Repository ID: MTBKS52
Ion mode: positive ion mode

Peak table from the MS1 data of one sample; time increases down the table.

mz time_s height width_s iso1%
102.134 639 5.1e0 4 -
100.014 640 9.9e0 4 -
731.329 640 1.1e1 4 -
699.376 641 2.4e1 4 -
515.331 641 4.1e0 5 -
158.011 642 9.5e0 8 -
171.997 642 6.9e0 5 -
111.523 642 2.7e1 8 -
113.017 642 1.5e1 7 -
144.983 642 9.1e0 3 -
169.982 642 8.1e0 4 -
142.994 642 7.9e0 6 -
158.001 642 6.5e0 6 -
368.305 642 6.1e0 4 -
130.014 642 5.3e0 4 -
126.960 642 5.1e0 4 -
115.968 643 2.9e1 7 -
128.957 643 2.8e1 12 -
354.281 643 1.4e1 7 -
171.158 643 5.1e0 3 -
701.355 643 4.1e0 6 -
694.412 644 2.7e1 5 -
102.094 644 1.4e1 9 -
101.015 644 6.1e0 7 -
366.169 645 4.1e0 5 -
699.371 645 2.2e1 3 -
261.228 645 9.1e0 6 -
520.291 646 2.0e1 5 -
241.891 646 1.4e1 4 -
159.972 646 1.2e1 5 -
144.992 647 7.1e0 3 -
102.033 647 6.1e0 4 -
139.995 647 3.2e1 6 -
184.992 647 2.0e1 9 -
201.016 647 1.9e1 7 -
111.984 647 1.4e1 6 -
154.995 648 2.8e1 5 -
157.004 648 5.1e0 5 -
102.097 648 1.5e1 3 -
577.288 648 1.3e1 4 -
112.967 648 1.3e1 5 -
109.523 648 4.1e0 3 -
245.889 649 4.8e0 2 -
111.525 649 2.1e1 8 -
158.015 650 6.1e0 5 -
275.208 650 4.6e0 4 -
139.990 650 2.6e1 3 -
143.965 650 2.5e1 16 -
114.018 650 4.8e0 6 -
112.524 651 1.5e1 18 -
241.894 651 1.4e1 3 -
155.000 653 2.9e1 6 -
114.016 653 6.4e0 5 -
141.006 654 1.2e1 6 -
100.018 655 9.1e0 10 -
117.961 655 9.1e0 3 -
139.024 655 6.1e0 4 -
303.889 655 6.1e0 4 -
169.984 656 1.1e1 7 -
154.976 656 8.9e0 4 -
111.521 656 2.5e1 5 -
142.990 656 7.1e0 4 -
487.261 657 3.2e1 10 -
107.081 657 6.9e0 3 -
128.959 657 3.1e1 20 -
130.015 658 6.1e0 5 -
109.023 658 6.1e0 4 -
110.520 658 6.1e0 6 -
141.001 658 1.5e1 3 -
186.970 659 2.5e1 4 -
558.186 659 1.4e1 4 -
182.990 659 3.1e1 9 -
158.968 660 4.5e1 6 -
241.894 660 1.6e1 10 -
110.023 660 3.5e1 42 -
112.520 660 1.4e1 10 -
165.996 660 9.1e0 8 -
153.992 660 5.5e0 5 -
467.165 660 4.1e0 6 -
184.993 661 2.2e1 8 -
696.423 661 6.1e0 3 -
334.256 661 3.3e1 8 -
505.268 662 3.4e1 5 -
300.979 662 8.1e0 3 -
101.007 662 5.1e0 5 -
155.000 662 3.2e1 5 -
117.963 662 1.1e1 3 -
100.019 662 1.1e1 4 -
165.991 662 1.0e1 6 -
138.993 662 7.1e0 5 -
102.094 663 1.8e1 6 -
159.972 663 1.3e1 5 -
102.137 663 4.1e0 9 -
102.033 663 4.1e0 3 -
469.255 664 1.4e1 9 -
142.994 664 4.9e0 4 -
337.286 665 1.4e1 4 -
102.132 665 7.1e0 7 -
114.975 665 8.7e0 3 -
353.271 666 7.0e0 3 -
153.987 667 7.1e0 4 -
158.967 668 4.4e1 15 -
145.958 668 1.3e1 6 -
117.970 668 1.2e1 3 -
597.311 668 5.1e0 8 -
581.297 668 1.4e1 4 -
527.256 668 1.4e1 3 -
110.525 668 5.1e0 7 -
243.885 669 1.0e1 3 -
182.990 669 3.2e1 4 -
635.228 669 2.0e1 4 -
596.310 669 1.0e1 4 -
153.983 669 5.1e0 4 -
184.995 670 2.4e1 7 -
142.999 670 7.1e0 3 -
142.961 671 7.1e0 3 -
113.020 672 1.6e1 14 -
354.281 672 1.3e1 3 -
149.031 672 6.1e0 5 -
597.337 672 6.1e0 3 -
112.982 672 5.1e0 4 -
139.998 672 3.5e1 11 -
561.283 673 1.7e1 4 -
102.093 673 1.0e1 3 -
153.962 673 4.6e0 6 -
412.214 673 1.3e1 4 -
130.017 673 8.1e0 3 -
130.971 674 2.3e1 6 -
558.187 674 1.6e1 5 -
100.016 674 8.1e0 7 -
182.198 674 5.1e0 3 -
241.891 675 2.2e1 6 -
537.307 675 1.4e1 6 -
165.994 675 1.1e1 4 -
353.279 676 3.8e1 9 -
101.018 676 7.1e0 5 -
128.956 676 2.2e1 19 -
115.969 676 1.8e1 5 -
498.341 676 7.1e0 3 -
117.963 676 6.1e0 4 -
334.256 677 2.0e1 5 -
527.234 677 1.7e1 4 -
102.097 677 1.4e1 4 -
117.968 677 1.2e1 8 -
506.264 677 6.1e0 5 -
469.238 677 3.2e1 5 -
632.212 677 1.5e1 5 -
145.962 677 1.5e1 6 -
112.964 678 1.5e1 4 -
229.054 678 6.1e0 4 -
242.887 678 5.7e0 3 -
114.020 678 5.1e0 4 -
597.321 678 4.7e0 4 -
111.525 678 2.5e1 22 -
334.251 678 1.6e1 5 -
139.990 679 2.8e1 5 -
489.263 679 2.0e1 5 -
156.011 679 4.1e0 5 -
159.978 680 8.1e0 3 -
403.149 680 5.1e0 4 -
336.269 681 2.2e1 4 -
138.966 681 5.1e0 5 -
182.994 682 2.7e1 3 -
111.988 682 9.2e0 4 -
560.195 682 1.1e1 4 -
112.966 682 8.1e0 3 -
124.962 683 6.1e0 5 -
412.214 683 1.1e1 5 -
558.208 683 6.1e0 6 -
146.990 684 5.1e0 5 -
529.261 684 9.1e0 4 -
288.636 685 8.1e0 6 -
460.279 685 7.4e0 3 -
140.996 686 1.9e1 15 -
632.220 686 1.4e1 4 -
184.993 686 2.5e1 7 -
507.283 686 2.4e1 4 -
144.991 686 6.1e0 7 -
114.021 686 4.1e0 4 -
139.994 687 3.9e1 20 -
115.970 687 2.5e1 12 -
635.213 687 2.1e1 6 -
138.976 687 4.4e0 3 -
101.512 687 6.1e0 5 -
537.313 688 2.5e1 4 -
245.878 688 8.1e0 5 -
598.325 688 5.1e0 8 -
158.969 689 4.6e1 22 -
182.984 689 3.5e1 7 -
115.966 689 2.3e1 4 -
201.018 689 1.6e1 4 -
101.974 689 4.1e0 6 -
130.972 690 1.6e1 6 -
100.962 690 5.1e0 8 -
261.229 690 1.4e1 4 -
142.971 690 1.1e1 4 -
287.631 690 6.0e0 4 -
487.248 691 4.2e1 3 -
336.266 691 1.5e1 3 -
338.283 691 1.4e1 2 -
